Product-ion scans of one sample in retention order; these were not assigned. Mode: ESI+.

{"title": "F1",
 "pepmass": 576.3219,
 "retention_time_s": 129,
 "peak_mz": [576.325,531.276,88.113,119.086,263.129,397.205,133.065,307.122,411.176,574.514],
 "intensity": [100,26,21,9,4,2,2,1,1,1]}

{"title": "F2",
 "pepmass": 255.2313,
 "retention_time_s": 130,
 "peak_mz": [255.229,121.103,71.089],
 "intensity": [100,22,6]}

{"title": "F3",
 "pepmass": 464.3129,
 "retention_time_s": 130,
 "peak_mz": [282.050,464.311,223.063,281.049,224.064,372.105,356.070,208.033,298.086,292.295],
 "intensity": [100,89,56,54,52,50,48,39,36,25]}

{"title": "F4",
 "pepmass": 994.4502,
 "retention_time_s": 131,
 "peak_mz": [489.217,433.154,994.451,506.241,865.307,377.093,977.427,921.364,546.350],
 "intensity": [100,48,46,36,19,16,11,6,2]}

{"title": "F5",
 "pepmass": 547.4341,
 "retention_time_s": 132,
 "peak_mz": [488.283,342.307,59.063,146.981,547.438,487.283,341.304,545.590,443.318,364.287],
 "intensity": [100,37,31,24,22,18,12,4,3,3]}

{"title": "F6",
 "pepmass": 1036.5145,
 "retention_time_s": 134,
 "peak_mz": [531.274,548.299,1036.508,397.200,119.086,547.273,411.177,263.125,307.117],
 "intensity": [100,44,38,6,4,3,2,2,2]}

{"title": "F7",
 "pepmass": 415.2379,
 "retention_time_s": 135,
 "peak_mz": [295.194,313.202,355.213,373.225],
 "intensity": [100,38,17,8]}

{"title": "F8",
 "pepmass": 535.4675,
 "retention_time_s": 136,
 "peak_mz": [295.194,279.229,355.218,313.206,415.232,373.225,238.167,475.313,475.263,237.164],
 "intensity": [100,47,46,45,28,21,21,14,12,10]}

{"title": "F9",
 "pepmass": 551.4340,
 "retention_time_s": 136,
 "peak_mz": [295.192,551.433,534.287,313.204,119.086,237.167,120.090,238.167,133.063,331.209],
 "intensity": [100,71,71,45,20,12,11,10,8,7]}

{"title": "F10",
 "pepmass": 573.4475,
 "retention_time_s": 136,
 "peak_mz": [453.183,573.448,471.196,513.331,513.222,555.435,513.202,543.348,256.964,531.338],
 "intensity": [100,44,44,30,18,13,10,8,7,5]}

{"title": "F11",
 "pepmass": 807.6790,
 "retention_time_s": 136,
 "peak_mz": [551.432,295.195,807.675,313.206,747.437,569.453,687.341,687.398,747.385,790.386],
 "intensity": [100,49,48,27,16,14,7,7,6,4]}

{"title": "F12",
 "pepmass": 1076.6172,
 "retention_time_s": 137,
 "peak_mz": [546.352,1076.619,819.551,487.275,820.553,820.528,482.321,820.591,1058.610,1016.756],
 "intensity": [100,45,10,9,4,4,3,3,3,3]}

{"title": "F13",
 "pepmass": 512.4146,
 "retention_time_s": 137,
 "peak_mz": [495.405,512.420,459.382,179.140,477.374,477.398,197.157,456.139,477.413,392.137],
 "intensity": [100,98,96,91,78,77,72,49,44,41]}

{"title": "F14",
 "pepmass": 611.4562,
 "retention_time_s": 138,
 "peak_mz": [576.467,295.193,551.432,594.477,524.368,611.447,313.205,558.459,279.234,404.364],
 "intensity": [100,84,79,73,53,47,39,33,23,18]}

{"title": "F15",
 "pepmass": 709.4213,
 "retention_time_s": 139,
 "peak_mz": [649.401,651.442,709.426,649.483,393.225,471.188,319.193,649.441,667.403,649.360],
 "intensity": [100,43,36,30,19,17,17,15,14,14]}

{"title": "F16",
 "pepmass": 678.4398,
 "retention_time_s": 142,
 "peak_mz": [184.071,660.410,546.354,295.230,524.369,104.109,184.093,186.075],
 "intensity": [100,49,12,9,8,7,7,5]}

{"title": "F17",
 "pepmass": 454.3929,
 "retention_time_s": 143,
 "peak_mz": [454.388,419.354,149.021,401.342,437.361,157.045,419.224,85.028,326.968,141.095],
 "intensity": [100,20,15,11,9,5,4,3,3,2]}

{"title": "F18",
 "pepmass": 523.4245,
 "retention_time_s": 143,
 "peak_mz": [184.074,463.221,403.214,505.421,59.063,506.362,487.411,237.179,185.086,469.403],
 "intensity": [100,59,57,48,38,37,15,15,11,11]}

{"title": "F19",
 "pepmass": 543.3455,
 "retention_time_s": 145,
 "peak_mz": [543.343,506.360,104.107,513.805,459.216,506.292,341.302,503.257,447.214,541.613],
 "intensity": [100,13,12,6,3,3,3,2,2,1]}

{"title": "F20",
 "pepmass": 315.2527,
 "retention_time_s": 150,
 "peak_mz": [297.252,86.095,185.121,79.058,139.113,279.232,212.199,298.280,280.229,151.048],
 "intensity": [100,67,30,26,26,24,21,13,12,9]}

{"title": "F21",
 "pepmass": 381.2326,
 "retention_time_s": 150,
 "peak_mz": [321.211,339.219,381.230],
 "intensity": [100,30,13]}

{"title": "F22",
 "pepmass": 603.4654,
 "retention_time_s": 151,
 "peak_mz": [603.468,321.210,339.222],
 "intensity": [100,85,23]}

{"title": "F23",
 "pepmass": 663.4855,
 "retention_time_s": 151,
 "peak_mz": [603.465,321.209,339.221,381.232,663.488],
 "intensity": [100,88,24,6,5]}

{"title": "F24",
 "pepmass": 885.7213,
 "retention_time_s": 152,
 "peak_mz": [603.465,321.210,885.721,339.220,849.501],
 "intensity": [100,38,29,12,3]}

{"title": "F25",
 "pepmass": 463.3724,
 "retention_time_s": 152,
 "peak_mz": [463.372,403.214,427.361,165.091,355.071,445.367,149.099,421.218,233.159,281.058],
 "intensity": [100,89,62,22,15,13,12,10,10,7]}

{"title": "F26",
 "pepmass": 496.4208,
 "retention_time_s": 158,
 "peak_mz": [479.389,283.170,184.074,478.330,479.409,443.389,104.110,313.277,133.086,177.103],
 "intensity": [100,67,60,38,29,28,14,14,13,10]}

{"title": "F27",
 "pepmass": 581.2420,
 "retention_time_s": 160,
 "peak_mz": [581.242,525.179,337.025,393.085,469.115,413.069,239.047,147.111,83.049],
 "intensity": [100,20,12,9,5,1,1,1,1]}

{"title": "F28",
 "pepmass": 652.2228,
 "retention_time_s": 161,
 "peak_mz": [184.069,601.089,388.978,384.944,644.319,184.084],
 "intensity": [100,77,62,62,27,14]}

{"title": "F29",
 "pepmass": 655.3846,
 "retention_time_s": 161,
 "peak_mz": [638.306,582.244,581.242,526.182,637.304,525.179,393.086,337.023,394.089,470.120],
 "intensity": [100,36,14,12,9,6,3,3,3,2]}

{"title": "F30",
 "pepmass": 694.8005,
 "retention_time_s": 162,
 "peak_mz": [637.304,634.438,581.237,579.541,694.804,677.497,184.073,525.179,656.284,686.298],
 "intensity": [100,84,58,49,45,37,26,25,24,20]}

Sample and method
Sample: run type: pooled QC
Data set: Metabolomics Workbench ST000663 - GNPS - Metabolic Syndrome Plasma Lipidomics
